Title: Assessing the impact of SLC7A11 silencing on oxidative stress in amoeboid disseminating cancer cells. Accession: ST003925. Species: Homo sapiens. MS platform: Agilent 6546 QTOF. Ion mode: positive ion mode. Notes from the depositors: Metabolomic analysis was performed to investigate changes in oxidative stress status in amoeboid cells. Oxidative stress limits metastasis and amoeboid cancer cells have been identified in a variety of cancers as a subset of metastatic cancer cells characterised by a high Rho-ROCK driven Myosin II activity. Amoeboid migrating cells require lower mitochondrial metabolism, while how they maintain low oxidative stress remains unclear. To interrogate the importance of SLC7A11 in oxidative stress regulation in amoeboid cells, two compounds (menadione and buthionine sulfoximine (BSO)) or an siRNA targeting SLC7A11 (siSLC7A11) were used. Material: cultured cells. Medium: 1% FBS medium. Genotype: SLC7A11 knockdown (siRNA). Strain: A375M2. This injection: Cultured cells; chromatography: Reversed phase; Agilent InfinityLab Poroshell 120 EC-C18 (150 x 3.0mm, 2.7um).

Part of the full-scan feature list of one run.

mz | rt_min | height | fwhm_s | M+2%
771.453 | 18.51 | 1.4e4 | 5 | -
502.324 | 18.51 | 7.4e3 | 36 | -
359.212 | 18.51 | 6.1e3 | 8 | -
749.470 | 18.51 | 5.9e3 | 5 | -
360.336 | 18.51 | 5.4e3 | 5 | -
480.341 | 18.53 | 8.8e3 | 23 | -
324.360 | 18.53 | 7.0e3 | 7 | -
542.317 | 18.53 | 7.0e3 | 7 | -
508.372 | 18.53 | 6.4e3 | 34 | -
397.157 | 18.53 | 6.0e3 | 6 | -
223.110 | 18.54 | 1.2e4 | 7 | -
326.658 | 18.56 | 1.1e4 | 4 | -
326.679 | 18.56 | 1.1e4 | 5 | -
326.636 | 18.56 | 9.1e3 | 4 | -
524.271 | 18.56 | 7.8e3 | 7 | -
326.699 | 18.56 | 7.7e3 | 4 | -
345.182 | 18.58 | 1.3e4 | 6 | 16
502.289 | 18.58 | 8.6e3 | 6 | -
609.331 | 18.59 | 2.8e4 | 7 | 14
590.316 | 18.59 | 8.3e3 | 8 | -
568.335 | 18.59 | 6.3e3 | 8 | -
625.306 | 18.59 | 5.6e3 | 6 | -
495.216 | 18.61 | 8.0e3 | 5 | -
429.164 | 18.63 | 5.7e3 | 6 | -
353.133 | 18.64 | 1.2e4 | 6 | -
570.275 | 18.64 | 6.3e3 | 13 | -
807.556 | 18.64 | 5.5e3 | 15 | -
528.305 | 18.66 | 2.5e4 | 6 | -
599.234 | 18.66 | 8.6e3 | 5 | -
387.286 | 18.66 | 7.7e3 | 6 | -
530.355 | 18.66 | 6.0e3 | 32 | -
803.593 | 18.68 | 2.7e4 | 13 | -
359.238 | 18.68 | 1.3e4 | 6 | -
572.269 | 18.68 | 1.1e4 | 6 | -
573.167 | 18.68 | 8.8e3 | 5 | -
592.259 | 18.68 | 7.0e3 | 10 | -
167.033 | 18.69 | 2.7e4 | 59 | -
436.339 | 18.69 | 1.6e4 | 31 | -
548.292 | 18.69 | 7.6e3 | 28 | -
340.391 | 18.69 | 5.5e3 | 5 | -
209.152 | 18.71 | 1.1e4 | 7 | -
416.371 | 18.71 | 7.5e3 | 7 | -
149.030 | 18.73 | 1.9e4 | 67 | -
804.597 | 18.73 | 1.7e4 | 10 | -
393.288 | 18.73 | 8.3e3 | 26 | -
928.729 | 18.73 | 6.2e3 | 5 | -
526.310 | 18.73 | 6.1e3 | 21 | -
309.324 | 18.74 | 5.7e3 | 4 | -
944.659 | 18.76 | 1.5e4 | 110 | -
413.240 | 18.76 | 1.1e4 | 46 | -
544.336 | 18.78 | 8.5e3 | 7 | -
280.160 | 18.78 | 7.2e3 | 43 | -
365.264 | 18.78 | 5.7e3 | 33 | -
930.671 | 18.79 | 1.7e4 | 104 | -
566.318 | 18.79 | 7.9e3 | 8 | -
504.302 | 18.79 | 7.3e3 | 7 | -
299.217 | 18.79 | 7.0e3 | 7 | -
343.243 | 18.79 | 5.9e3 | 7 | -
387.269 | 18.79 | 5.7e3 | 9 | -
381.143 | 18.83 | 1.9e4 | 6 | -
771.420 | 18.83 | 5.5e3 | 5 | -
879.514 | 18.84 | 2.8e4 | 6 | 33
247.071 | 18.84 | 1.4e4 | 7 | -
897.524 | 18.84 | 1.3e4 | 6 | -
105.033 | 18.84 | 9.0e3 | 7 | -
399.096 | 18.84 | 6.4e3 | 5 | -
381.086 | 18.86 | 8.2e3 | 6 | -
755.386 | 18.86 | 8.0e3 | 6 | -
343.130 | 18.86 | 6.7e3 | 6 | -
355.150 | 18.86 | 6.0e3 | 11 | -
340.392 | 18.88 | 1.9e4 | 5 | -
581.252 | 18.88 | 1.0e4 | 7 | -
367.128 | 18.89 | 2.6e4 | 5 | -
397.138 | 18.89 | 1.6e4 | 5 | -
757.402 | 18.89 | 7.9e3 | 6 | -
881.538 | 18.89 | 5.6e3 | 5 | -
563.370 | 18.89 | 5.4e3 | 13 | -
520.336 | 18.91 | 7.6e3 | 9 | -
542.317 | 18.91 | 7.5e3 | 9 | -
522.315 | 18.93 | 6.8e3 | 6 | -
487.226 | 18.93 | 6.5e3 | 9 | -
547.247 | 18.94 | 1.2e4 | 5 | -
119.085 | 18.94 | 1.2e4 | 5 | -
387.088 | 18.94 | 6.8e3 | 5 | -
734.222 | 18.94 | 5.8e3 | 6 | -
885.516 | 18.96 | 2.7e4 | 6 | 23
666.234 | 18.96 | 8.1e3 | 6 | -
533.222 | 18.96 | 7.5e3 | 5 | -
369.382 | 18.96 | 5.9e3 | 17 | -
901.514 | 18.96 | 5.4e3 | 5 | -
347.180 | 18.98 | 1.4e4 | 6 | -
268.297 | 18.98 | 1.0e4 | 4 | -
928.728 | 18.98 | 5.7e3 | 20 | -
251.123 | 18.99 | 8.8e3 | 9 | -
333.313 | 18.99 | 7.5e3 | 43 | -
498.302 | 18.99 | 7.2e3 | 7 | -
504.276 | 19.01 | 8.7e3 | 7 | -
475.321 | 19.03 | 1.6e4 | 8 | -
457.150 | 19.03 | 1.1e4 | 6 | -
435.169 | 19.03 | 7.8e3 | 5 | -
